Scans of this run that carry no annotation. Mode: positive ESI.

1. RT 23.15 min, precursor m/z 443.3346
91.0546 : 42
101.0724 : 55
121.0635 : 27
145.0858 : 50
160.1124 : 48
174.1271 : 69
190.0639 : 61
207.0626 : 42
238.1575 : 29
303.1854 : 61
377.1835 : 51
443.3353 : 1000

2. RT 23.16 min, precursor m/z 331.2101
62.9814 : 89
98.9858 : 107
118.0666 : 57
134.0941 : 30
158.0961 : 244
171.1124 : 72
194.0935 : 63
194.1196 : 33
195.1181 : 31
196.1243 : 48
263.1233 : 50
285.1380 : 61
286.1393 : 70
299.1655 : 46
316.1963 : 39
331.2117 : 1000

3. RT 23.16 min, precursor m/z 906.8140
90.9764 : 1000
101.0762 : 50
115.0784 : 47
147.0692 : 48
156.9560 : 107
157.0884 : 66
158.9643 : 352
164.9873 : 51
174.1271 : 60
214.1280 : 46
224.9438 : 61
226.9530 : 421
269.2933 : 55
315.1524 : 46
362.9272 : 253
409.2954 : 51
414.2792 : 53
428.9055 : 83
430.9114 : 274
483.3490 : 62
498.8995 : 90
566.8862 : 55

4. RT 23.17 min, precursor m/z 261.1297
60.0796 : 94
89.0245 : 114
99.0803 : 53
146.0594 : 64
147.0676 : 126
186.0943 : 53
215.1197 : 67
242.1517 : 111
261.1310 : 1000

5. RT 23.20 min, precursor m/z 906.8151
59.0491 : 53
90.9765 : 1000
99.0829 : 67
134.0971 : 43
142.9362 : 45
156.9537 : 160
158.0953 : 36
158.9648 : 273
162.0528 : 38
179.0001 : 49
217.0833 : 38
226.9524 : 437
294.9381 : 62
316.1904 : 45
362.1812 : 41
362.9258 : 319
430.9167 : 297
432.9250 : 35
496.8910 : 55
498.9031 : 96
742.4777 : 35
807.0490 : 37

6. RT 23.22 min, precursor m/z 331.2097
98.9849 : 175
134.0962 : 85
144.0792 : 77
158.0952 : 172
184.1138 : 62
194.0296 : 82
194.1173 : 57
221.0822 : 62
233.0255 : 75
255.0569 : 62
258.1288 : 60
259.1218 : 45
280.1159 : 75
286.1426 : 62
301.1678 : 140
315.1916 : 37
316.2055 : 47
331.2108 : 1000

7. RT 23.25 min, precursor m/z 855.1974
71.0846 : 41
73.0450 : 86
76.0456 : 39
90.9766 : 88
106.9520 : 38
147.0649 : 41
158.9633 : 45
174.1279 : 75
190.9987 : 41
208.0340 : 43
209.0279 : 61
226.9541 : 60
242.9229 : 75
244.9252 : 37
355.0646 : 72
356.0757 : 58
357.0671 : 40
358.0629 : 54
371.1020 : 40
430.9187 : 40
853.5785 : 74
855.1974 : 1000

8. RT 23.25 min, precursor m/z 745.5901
73.0287 : 35
90.9768 : 34
106.9494 : 39
135.0039 : 43
173.1068 : 33
175.1410 : 35
177.1219 : 41
181.9510 : 38
214.1604 : 28
218.0985 : 38
226.9511 : 45
230.9221 : 31
307.0618 : 31
343.2224 : 33
344.2330 : 35
418.2176 : 33
437.3872 : 51
551.3685 : 33
615.3076 : 50
743.5674 : 32
743.7239 : 32
745.5913 : 1000

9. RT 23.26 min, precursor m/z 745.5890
81.0306 : 25
89.0620 : 13
90.9769 : 20
107.9681 : 14
135.0018 : 15
150.0851 : 14
174.0898 : 19
174.1313 : 16
175.1310 : 17
177.1084 : 14
202.1616 : 14
226.9559 : 15
227.9556 : 14
228.1772 : 19
271.0189 : 16
290.1517 : 16
352.7383 : 13
547.5325 : 15
675.4290 : 16
743.7247 : 36
743.9003 : 19
745.5903 : 1000

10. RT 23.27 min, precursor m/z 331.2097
91.0566 : 87
117.0776 : 108
156.0845 : 60
171.1043 : 56
174.1250 : 93
215.0794 : 41
229.1008 : 89
237.1869 : 43
246.1202 : 97
273.1122 : 37
273.1699 : 62
274.1631 : 62
275.1548 : 44
285.1388 : 112
305.1726 : 39
316.1929 : 99
331.2091 : 1000

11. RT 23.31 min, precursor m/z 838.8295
90.9766 : 1000
158.9630 : 169
174.1284 : 45
194.0979 : 38
226.9518 : 578
227.9556 : 48
242.9248 : 37
246.1029 : 37
292.9297 : 50
294.9410 : 58
362.9256 : 205
363.9312 : 38
410.0717 : 33
430.9128 : 234
498.8979 : 50
836.8024 : 42

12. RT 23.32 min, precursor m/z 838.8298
71.0875 : 55
90.9771 : 1000
101.0711 : 47
158.9648 : 224
162.9420 : 37
174.1253 : 75
176.0719 : 42
211.1260 : 51
226.9512 : 881
279.1185 : 43
292.9294 : 102
294.9372 : 253
295.9391 : 53
331.1422 : 39
362.9257 : 287
383.1516 : 38
430.9164 : 148
431.9191 : 59
466.3368 : 41
498.9010 : 130
807.0427 : 70
838.8210 : 42

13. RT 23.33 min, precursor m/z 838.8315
83.0854 : 35
90.9768 : 1000
156.9536 : 143
158.9643 : 268
159.9678 : 50
164.9209 : 36
176.0675 : 41
226.9519 : 896
272.1319 : 38
294.9390 : 69
310.9157 : 43
362.9245 : 270
363.9316 : 35
381.0495 : 38
385.1719 : 45
430.9135 : 237
431.9167 : 41
498.9035 : 36
556.8502 : 49
785.1216 : 50
807.0560 : 44
824.5900 : 43

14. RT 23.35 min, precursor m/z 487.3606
80.9477 : 182
81.0204 : 143
90.9763 : 94
101.0696 : 65
122.0559 : 70
158.9647 : 208
165.1130 : 121
176.0506 : 85
191.0766 : 65
194.1147 : 92
202.1617 : 56
209.1197 : 53
212.1446 : 71
216.9274 : 129
224.1429 : 46
226.9559 : 51
281.9342 : 58
356.1964 : 56
389.3046 : 51
416.3232 : 65
446.3438 : 58
487.3612 : 1000

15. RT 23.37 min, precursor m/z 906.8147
73.0848 : 76
90.9767 : 1000
118.0697 : 92
156.9537 : 162
158.9652 : 199
174.1285 : 68
178.9995 : 119
189.1023 : 74
226.9517 : 736
282.0508 : 111
344.2194 : 88
362.9272 : 303
371.1412 : 76
430.9145 : 131
431.9146 : 61
435.8608 : 82
498.8960 : 102
587.0406 : 68
783.1962 : 61
885.5880 : 78
904.6159 : 111
904.7096 : 64

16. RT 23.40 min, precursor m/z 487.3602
90.9761 : 101
94.0261 : 53
102.0770 : 53
107.0718 : 89
148.9334 : 36
150.0895 : 59
156.9602 : 37
158.9648 : 119
165.1116 : 36
174.1354 : 53
194.1152 : 156
216.9229 : 102
226.9517 : 214
282.1314 : 49
305.1510 : 41
348.2643 : 39
360.2691 : 40
443.3467 : 37
445.3478 : 40
474.1873 : 48
485.4979 : 48
487.3597 : 1000

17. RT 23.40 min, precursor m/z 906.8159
80.9476 : 60
90.9768 : 1000
112.9618 : 55
129.9851 : 45
156.9549 : 120
158.9636 : 244
174.1270 : 55
179.0031 : 60
226.9527 : 545
227.9622 : 70
228.9614 : 45
231.1013 : 47
272.1321 : 54
292.9281 : 65
294.9392 : 104
328.0200 : 50
362.9258 : 406
428.9059 : 47
430.9132 : 216
498.9025 : 58
634.8790 : 45
813.8921 : 47

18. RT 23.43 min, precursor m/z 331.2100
66.0340 : 87
91.0549 : 53
98.9833 : 44
144.0815 : 71
156.0806 : 38
157.0895 : 32
158.0959 : 93
183.1033 : 69
195.1180 : 48
197.0829 : 95
205.0582 : 73
219.0600 : 34
270.1116 : 75
285.1514 : 59
286.1496 : 48
299.1549 : 75
300.1591 : 57
302.1690 : 42
315.1906 : 81
316.2104 : 57
329.2309 : 67
331.2089 : 1000

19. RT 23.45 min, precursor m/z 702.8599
90.9763 : 515
158.9639 : 94
226.9516 : 1000
294.9373 : 100
362.9283 : 80
430.9138 : 69
700.6630 : 40

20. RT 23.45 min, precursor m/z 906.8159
90.9770 : 1000
156.9543 : 211
158.9499 : 88
158.9648 : 492
159.9689 : 112
176.9718 : 88
179.0030 : 81
226.9506 : 886
267.0000 : 86
294.9370 : 238
362.9266 : 245
371.2589 : 83
420.8904 : 88
430.9142 : 406
496.8927 : 116
498.9049 : 93
510.4986 : 95
564.8698 : 86
634.8831 : 135
648.2012 : 93
666.7845 : 88
904.6159 : 86

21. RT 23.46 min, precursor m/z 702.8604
89.0575 : 43
90.9767 : 610
120.0794 : 35
156.9530 : 114
158.9660 : 116
224.9402 : 44
226.9516 : 1000
227.9555 : 90
264.1797 : 30
294.9382 : 121
362.9284 : 118
394.3457 : 31
430.9131 : 31
700.6686 : 45

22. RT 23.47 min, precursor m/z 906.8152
80.0251 : 69
90.9760 : 1000
120.9878 : 61
123.0807 : 50
156.9544 : 202
158.9639 : 116
174.1263 : 71
184.1111 : 50
185.1171 : 58
226.9502 : 442
227.9532 : 58
236.1434 : 65
237.0322 : 55
292.9301 : 69
294.9363 : 95
362.9302 : 194
382.2307 : 52
397.2318 : 55
417.1964 : 52
430.9097 : 195
498.8945 : 56
499.9008 : 55

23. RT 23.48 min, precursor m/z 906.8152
57.0680 : 44
90.9762 : 1000
156.9527 : 78
157.0920 : 63
158.9638 : 212
174.1261 : 40
178.9653 : 38
179.0039 : 38
226.9521 : 528
233.0808 : 46
238.9693 : 39
294.9412 : 72
310.9151 : 45
360.2296 : 40
362.9274 : 241
364.9330 : 52
430.9164 : 96
466.2822 : 43
498.9084 : 38
566.8900 : 44
748.5491 : 38
872.5848 : 43

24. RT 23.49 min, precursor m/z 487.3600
62.9814 : 34
90.9763 : 91
136.0203 : 39
158.9646 : 76
159.9690 : 35
165.1096 : 46
166.1164 : 35
174.1271 : 47
194.1124 : 44
195.1144 : 38
196.1087 : 48
214.9934 : 44
216.9265 : 76
226.9522 : 146
246.1283 : 38
253.1052 : 37
282.0215 : 48
292.9282 : 42
447.3407 : 47
476.2676 : 47
485.4845 : 37
487.3596 : 1000

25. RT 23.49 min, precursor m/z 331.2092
62.9804 : 79
72.0795 : 70
102.1313 : 101
123.1177 : 84
134.0964 : 65
144.0817 : 129
151.0770 : 59
155.1087 : 138
158.0940 : 93
159.1177 : 73
171.1023 : 129
194.1152 : 121
238.1473 : 62
238.1584 : 70
258.1309 : 96
284.1380 : 59
301.1661 : 56
302.1626 : 65
316.2054 : 53
331.2108 : 1000

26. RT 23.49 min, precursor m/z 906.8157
90.9768 : 965
110.0997 : 96
156.9534 : 192
158.9651 : 451
200.1421 : 89
221.0891 : 140
226.9508 : 1000
226.9717 : 76
227.9542 : 71
294.9390 : 234
312.0111 : 103
362.9247 : 448
402.9182 : 71
430.9152 : 409
496.8876 : 74
498.9014 : 167
566.8900 : 99
605.4696 : 84
786.5320 : 84
872.5800 : 81
904.6340 : 69
904.7187 : 71

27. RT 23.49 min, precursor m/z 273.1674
62.9295 : 131
124.0844 : 142
172.0874 : 67
221.1148 : 78
228.1965 : 102
273.1690 : 1000

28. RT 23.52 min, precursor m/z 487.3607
81.0165 : 124
90.9765 : 85
102.0768 : 59
148.0325 : 43
149.0179 : 74
150.0925 : 45
156.1372 : 53
165.1146 : 45
189.0567 : 56
194.1152 : 58
204.0825 : 53
216.9189 : 82
222.1222 : 64
224.9433 : 50
238.1563 : 43
265.9678 : 59
280.2049 : 56
303.2884 : 64
344.1983 : 47
348.2722 : 45
375.2826 : 56
487.3606 : 1000

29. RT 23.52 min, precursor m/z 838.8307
90.9766 : 1000
156.9468 : 43
158.9661 : 110
194.1175 : 51
198.1319 : 41
226.9515 : 718
227.9578 : 46
240.1756 : 46
273.1359 : 41
292.9310 : 76
294.9384 : 121
362.9253 : 289
428.9074 : 45
430.9135 : 349
432.2494 : 43
432.9151 : 39
496.4740 : 41
498.8829 : 66
622.9116 : 70
836.5612 : 59
836.7241 : 61
837.1201 : 55

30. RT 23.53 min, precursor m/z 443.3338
86.0960 : 87
90.9756 : 58
143.0846 : 95
162.1291 : 40
175.0380 : 103
242.1123 : 50
260.1479 : 48
277.7072 : 36
309.1305 : 48
314.2880 : 64
348.7405 : 48
415.3225 : 30
443.3336 : 1000

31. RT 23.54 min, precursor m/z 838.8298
90.9766 : 1000
129.0567 : 64
156.9537 : 114
158.9640 : 340
174.1305 : 50
176.0635 : 55
182.0989 : 61
224.9409 : 47
226.9512 : 681
247.0956 : 71
292.9315 : 98
294.9363 : 151
362.9273 : 317
363.9303 : 56
399.1748 : 58
419.3299 : 48
430.9152 : 440
492.4522 : 58
498.9011 : 129
634.9261 : 69
806.5419 : 50
836.5624 : 58

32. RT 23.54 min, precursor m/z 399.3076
59.0596 : 85
69.0437 : 61
81.0183 : 154
90.9774 : 67
94.0276 : 88
101.0699 : 50
102.1260 : 42
108.0419 : 85
150.0855 : 57
151.0930 : 69
164.1031 : 74
165.1113 : 109
170.1216 : 24
184.1100 : 74
190.0658 : 62
226.9504 : 50
265.1072 : 61
293.0973 : 29
357.2629 : 24
399.3075 : 1000

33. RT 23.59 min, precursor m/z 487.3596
80.9462 : 55
81.0182 : 53
90.9770 : 84
148.0337 : 33
148.1124 : 44
150.0900 : 62
158.9650 : 128
165.1122 : 155
174.1305 : 61
195.0661 : 38
198.1264 : 38
209.1065 : 35
210.1090 : 82
211.1351 : 35
216.9220 : 117
226.9524 : 55
240.1702 : 44
286.2507 : 33
290.1802 : 47
405.1842 : 49
485.4923 : 50
487.3600 : 1000

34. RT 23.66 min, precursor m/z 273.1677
58.0644 : 116
99.0429 : 75
101.0726 : 54
117.0557 : 69
130.0650 : 39
139.1100 : 54
172.0733 : 52
180.0771 : 65
243.1036 : 49
273.1664 : 1000

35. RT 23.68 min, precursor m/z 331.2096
80.0239 : 76
81.0335 : 47
117.0557 : 84
135.0801 : 55
157.0946 : 64
158.0957 : 107
185.1123 : 61
224.1464 : 37
243.1039 : 47
265.1427 : 84
285.1359 : 45
300.1639 : 70
301.1729 : 111
302.1759 : 37
331.2112 : 1000

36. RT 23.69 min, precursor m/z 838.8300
90.9766 : 1000
91.9800 : 88
156.9548 : 143
158.9645 : 266
178.9997 : 77
198.1228 : 69
209.1043 : 67
226.9522 : 954
292.9301 : 94
294.9398 : 88
362.9266 : 491
430.9154 : 376
431.2991 : 52
432.9213 : 117
447.7992 : 72
486.3093 : 74
530.3359 : 52
698.4584 : 52
836.0684 : 134
836.5370 : 69
836.5739 : 105
837.0688 : 146

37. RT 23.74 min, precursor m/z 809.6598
90.9765 : 260
103.1318 : 88
129.9923 : 117
164.9897 : 92
174.1297 : 293
185.1227 : 125
228.1749 : 92
244.1180 : 92
265.9610 : 311
267.0375 : 143
280.1290 : 146
290.1747 : 92
329.2003 : 117
362.9245 : 92
383.2183 : 125
556.3923 : 88
557.0898 : 106
667.5912 : 106
740.6481 : 84
776.5844 : 95
807.4803 : 84
809.6589 : 1000

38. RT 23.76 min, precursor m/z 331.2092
67.0537 : 135
108.0440 : 93
128.9531 : 138
157.0883 : 128
158.0946 : 214
161.9938 : 86
165.0672 : 107
170.0991 : 86
171.1064 : 86
175.0320 : 100
186.0901 : 131
258.1235 : 187
263.1610 : 86
273.1351 : 183
273.1672 : 125
283.1309 : 104
286.1415 : 128
299.1546 : 142
300.1636 : 114
315.1880 : 201
316.2250 : 118
331.2088 : 1000

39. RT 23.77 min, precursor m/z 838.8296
83.0839 : 38
90.9764 : 984
156.9529 : 85
158.9638 : 91
175.1246 : 36
191.0704 : 37
200.0988 : 37
226.9512 : 1000
241.1082 : 39
294.9394 : 61
362.9253 : 245
403.1799 : 46
430.9145 : 196
432.9127 : 38
498.9024 : 49
566.8859 : 54
567.8869 : 40
708.9999 : 37
836.0702 : 38
836.5707 : 55
836.7803 : 44
837.0687 : 87

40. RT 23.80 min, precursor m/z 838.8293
90.9765 : 1000
129.9889 : 45
132.9867 : 45
156.9551 : 99
157.0811 : 58
158.9645 : 292
158.9758 : 56
174.1301 : 66
198.1275 : 80
224.1459 : 47
226.9520 : 895
294.9417 : 77
362.9290 : 461
395.1770 : 49
430.9143 : 337
432.9247 : 66
490.3309 : 56
498.9024 : 60
555.4344 : 53
836.5697 : 193
836.7839 : 67
837.0722 : 86

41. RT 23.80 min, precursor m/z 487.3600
80.9475 : 97
81.0182 : 183
90.9772 : 127
94.0661 : 48
158.9623 : 37
193.1095 : 46
194.1132 : 115
195.1191 : 41
210.1069 : 65
216.9224 : 57
217.0806 : 34
217.1044 : 35
222.1275 : 44
226.9489 : 35
234.1293 : 53
250.1614 : 40
351.2326 : 37
359.2580 : 47
421.2352 : 34
430.3458 : 41
485.3500 : 56
487.3604 : 1000

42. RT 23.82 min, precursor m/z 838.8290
90.9771 : 1000
91.9784 : 75
132.0085 : 59
134.0954 : 59
156.9548 : 169
158.9614 : 145
186.1263 : 77
219.1216 : 81
226.9515 : 830
227.9516 : 84
246.1351 : 61
294.9396 : 119
362.9257 : 286
363.9397 : 103
418.2012 : 66
428.9100 : 64
430.9154 : 266
431.9169 : 73
498.9018 : 99
546.8989 : 70
741.5006 : 77
836.7422 : 72

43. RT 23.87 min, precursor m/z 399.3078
67.0030 : 85
69.0462 : 114
71.0846 : 207
81.0183 : 239
85.9979 : 56
90.9773 : 127
101.0708 : 77
119.0066 : 80
156.9508 : 114
158.9638 : 106
159.1026 : 64
165.1134 : 96
174.1248 : 42
191.0742 : 85
194.1179 : 133
195.0380 : 56
198.1268 : 53
208.1325 : 64
265.1026 : 85
275.1530 : 96
333.2751 : 53
399.3083 : 1000

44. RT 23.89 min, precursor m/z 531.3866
77.0383 : 49
79.0543 : 49
90.9769 : 61
130.0677 : 45
144.9274 : 43
204.0811 : 40
226.9511 : 42
227.1631 : 59
240.1751 : 74
250.1541 : 62
263.1688 : 49
278.1923 : 42
295.1488 : 56
309.1436 : 46
332.2404 : 43
365.3010 : 49
420.3617 : 48
431.9080 : 45
444.3655 : 49
514.5394 : 45
529.5462 : 42
531.3867 : 1000

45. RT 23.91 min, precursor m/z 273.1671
67.0539 : 60
79.0515 : 101
81.0690 : 83
141.0914 : 49
157.0888 : 91
172.0752 : 88
172.9889 : 57
205.0103 : 60
237.1819 : 60
239.1647 : 44
263.1435 : 62
273.1697 : 1000

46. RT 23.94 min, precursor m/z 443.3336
56.0554 : 54
57.0710 : 56
59.0593 : 52
95.0531 : 46
101.0729 : 30
160.1101 : 49
171.0898 : 56
181.0453 : 33
185.1171 : 50
210.1250 : 38
260.2404 : 22
265.9627 : 21
272.2389 : 24
341.1983 : 50
384.1459 : 29
384.2278 : 37
402.2788 : 19
415.1174 : 25
441.3345 : 29
441.4300 : 22
443.3338 : 1000

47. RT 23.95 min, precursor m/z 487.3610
80.9501 : 58
81.0193 : 38
136.0726 : 41
158.9625 : 67
165.1160 : 101
186.0821 : 65
194.1177 : 127
204.1749 : 52
216.9205 : 176
223.1322 : 34
226.9578 : 35
227.9551 : 41
281.9324 : 43
292.2072 : 35
305.1287 : 34
329.1316 : 52
330.2248 : 43
331.2218 : 59
390.3130 : 41
414.2758 : 38
444.3568 : 35
487.3609 : 1000

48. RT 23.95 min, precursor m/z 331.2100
46.0655 : 80
107.0867 : 73
115.0564 : 52
117.0559 : 50
128.9547 : 74
144.0799 : 67
157.0842 : 76
158.0936 : 193
171.1029 : 65
172.1158 : 74
184.1121 : 38
194.9980 : 40
212.2376 : 55
256.1585 : 74
258.1285 : 76
273.1368 : 67
274.1448 : 78
299.1558 : 101
300.1669 : 48
301.1704 : 105
316.1991 : 52
331.2111 : 1000

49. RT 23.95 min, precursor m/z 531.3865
101.0709 : 64
106.9537 : 48
174.1272 : 48
182.0973 : 39
191.0293 : 48
224.1431 : 34
252.1791 : 39
259.0569 : 51
261.0686 : 39
262.1584 : 45
263.1310 : 42
278.1870 : 44
294.2195 : 36
311.2530 : 40
378.3246 : 42
392.3256 : 34
405.3414 : 37
471.2974 : 42
489.4107 : 64
513.3462 : 51
529.4402 : 42
531.3867 : 1000

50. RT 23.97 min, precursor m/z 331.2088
55.0529 : 59
67.0527 : 89
73.0281 : 84
86.0947 : 91
116.0622 : 55
134.0968 : 39
158.0976 : 61
159.1068 : 57
162.1254 : 68
171.1051 : 84
172.1099 : 84
184.1139 : 64
194.1174 : 86
197.1066 : 68
208.1149 : 75
222.1268 : 41
273.1401 : 98
275.1525 : 48
287.1455 : 66
296.1509 : 73
301.1671 : 36
331.2097 : 1000

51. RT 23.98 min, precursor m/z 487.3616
59.0597 : 57
80.9492 : 65
90.9764 : 76
101.0714 : 37
108.0423 : 52
136.0749 : 39
137.0568 : 47
149.0177 : 38
150.0926 : 64
165.1134 : 85
170.0973 : 56
192.1003 : 42
194.1149 : 56
211.0688 : 43
216.9238 : 38
236.1416 : 46
246.2214 : 43
264.1748 : 52
417.1998 : 43
420.2718 : 39
441.2858 : 46
487.3617 : 1000

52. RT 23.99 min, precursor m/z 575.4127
101.0713 : 49
120.0808 : 40
130.1591 : 52
161.1184 : 47
185.1229 : 47
194.1169 : 49
205.0912 : 42
224.1471 : 46
235.1335 : 46
243.0946 : 42
277.1870 : 40
310.2472 : 39
335.2584 : 66
343.3173 : 37
363.2760 : 47
373.2639 : 46
431.3499 : 37
462.4085 : 49
515.3718 : 39
573.4916 : 40
573.5164 : 42
575.4131 : 1000

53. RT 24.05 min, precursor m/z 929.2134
73.0463 : 193
149.0412 : 49
176.1363 : 60
179.0002 : 54
207.0316 : 193
225.0700 : 52
226.9506 : 49
239.0051 : 80
251.9694 : 49
262.3078 : 79
265.0211 : 58
267.9937 : 65
282.0512 : 86
283.0517 : 64
297.0803 : 67
299.0580 : 91
355.0715 : 83
356.0762 : 87
357.0645 : 54
358.0620 : 69
359.0690 : 54
929.2125 : 1000

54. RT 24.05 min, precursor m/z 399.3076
55.0540 : 92
58.0642 : 71
81.0188 : 306
90.9786 : 62
101.0684 : 70
158.9676 : 41
177.0160 : 26
194.1111 : 41
198.1290 : 51
199.1324 : 47
199.1496 : 86
203.1476 : 60
210.1161 : 73
225.0349 : 53
228.1452 : 38
263.0457 : 30
282.1182 : 53
359.2362 : 45
369.1993 : 51
399.3081 : 1000

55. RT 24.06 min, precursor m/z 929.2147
73.0466 : 125
147.0670 : 73
158.9622 : 55
207.0318 : 86
208.0375 : 88
209.0298 : 46
225.0414 : 62
265.0206 : 54
267.9980 : 54
268.9967 : 56
282.0518 : 39
283.0536 : 48
297.0820 : 39
343.0149 : 57
355.0762 : 41
356.0738 : 48
357.0678 : 68
358.0660 : 46
359.0270 : 41
372.1000 : 78
446.1284 : 42
929.2141 : 1000

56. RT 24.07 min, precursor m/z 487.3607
80.9480 : 68
81.0179 : 355
85.1075 : 66
90.9771 : 111
107.0692 : 62
119.0853 : 53
131.0728 : 53
136.0713 : 49
158.0884 : 48
161.1009 : 53
165.1118 : 97
166.1190 : 66
171.1055 : 63
175.1285 : 45
176.0652 : 42
194.1161 : 144
224.1423 : 49
226.9518 : 74
240.1357 : 56
445.3545 : 48
485.3840 : 53
487.3616 : 1000

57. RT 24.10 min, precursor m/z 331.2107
98.9847 : 57
102.1280 : 51
117.1045 : 104
131.0741 : 76
138.1003 : 72
158.0953 : 47
169.0859 : 150
171.9228 : 36
174.1270 : 117
188.0472 : 59
195.1052 : 72
215.0905 : 44
217.1928 : 30
258.1259 : 57
288.1500 : 42
291.2254 : 40
316.1904 : 66
331.2105 : 1000

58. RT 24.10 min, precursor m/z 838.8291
59.0597 : 61
90.9766 : 1000
156.9545 : 56
158.9629 : 106
172.1119 : 46
174.1289 : 79
185.1205 : 76
226.9521 : 865
228.9590 : 49
294.9409 : 72
305.1101 : 59
346.1468 : 39
352.1931 : 45
362.9261 : 323
428.9002 : 65
430.9151 : 286
433.9289 : 54
564.3721 : 77
580.1399 : 62
778.0280 : 62
805.5987 : 48
837.0729 : 46

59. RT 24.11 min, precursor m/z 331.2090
74.0589 : 92
81.0704 : 103
91.0551 : 52
98.9848 : 65
135.0005 : 71
135.0987 : 84
142.0679 : 88
157.0905 : 71
158.0934 : 90
194.0993 : 54
194.1156 : 52
210.1272 : 65
261.1536 : 59
272.0909 : 48
273.1383 : 92
285.1321 : 59
285.1463 : 48
286.1495 : 61
296.3311 : 52
301.1714 : 94
302.1711 : 77
331.2097 : 1000

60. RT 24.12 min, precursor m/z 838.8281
69.0447 : 52
79.0543 : 46
90.9765 : 1000
91.9800 : 49
156.9536 : 81
158.9635 : 130
174.1285 : 49
202.0569 : 44
226.9523 : 399
235.1358 : 50
255.1315 : 43
294.9418 : 92
362.9307 : 170
430.9154 : 219
431.9052 : 50
444.3000 : 38
508.0476 : 40
621.4180 : 50
682.3418 : 41
836.5546 : 41
836.5914 : 41
837.0539 : 58

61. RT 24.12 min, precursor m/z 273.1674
85.0635 : 104
106.0771 : 80
182.0954 : 56
202.1826 : 75
273.1674 : 1000

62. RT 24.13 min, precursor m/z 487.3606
80.9476 : 137
81.0209 : 47
90.9763 : 116
97.0669 : 63
149.0179 : 41
150.0876 : 59
165.1113 : 124
176.1409 : 57
194.1138 : 59
216.9227 : 74
217.0875 : 58
226.9501 : 123
239.1613 : 57
262.1559 : 48
264.1711 : 40
318.2143 : 68
333.2413 : 37
348.2720 : 51
441.1999 : 46
447.3614 : 39
452.7708 : 54
487.3615 : 1000

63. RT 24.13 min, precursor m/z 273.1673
105.0710 : 80
118.9728 : 109
159.0656 : 71
205.0492 : 83
273.1681 : 1000

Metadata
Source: Pseudomonas aeruginosa
Acquired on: timsTOF Pro
Run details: time: grown to OD600 about 2; extract: methanol; strain: isolate F2165; method: reversed-phase C18 LC-MS, ESI positive, timsTOF Pro; material: bacterial cell pellet; medium: LB medium
Study: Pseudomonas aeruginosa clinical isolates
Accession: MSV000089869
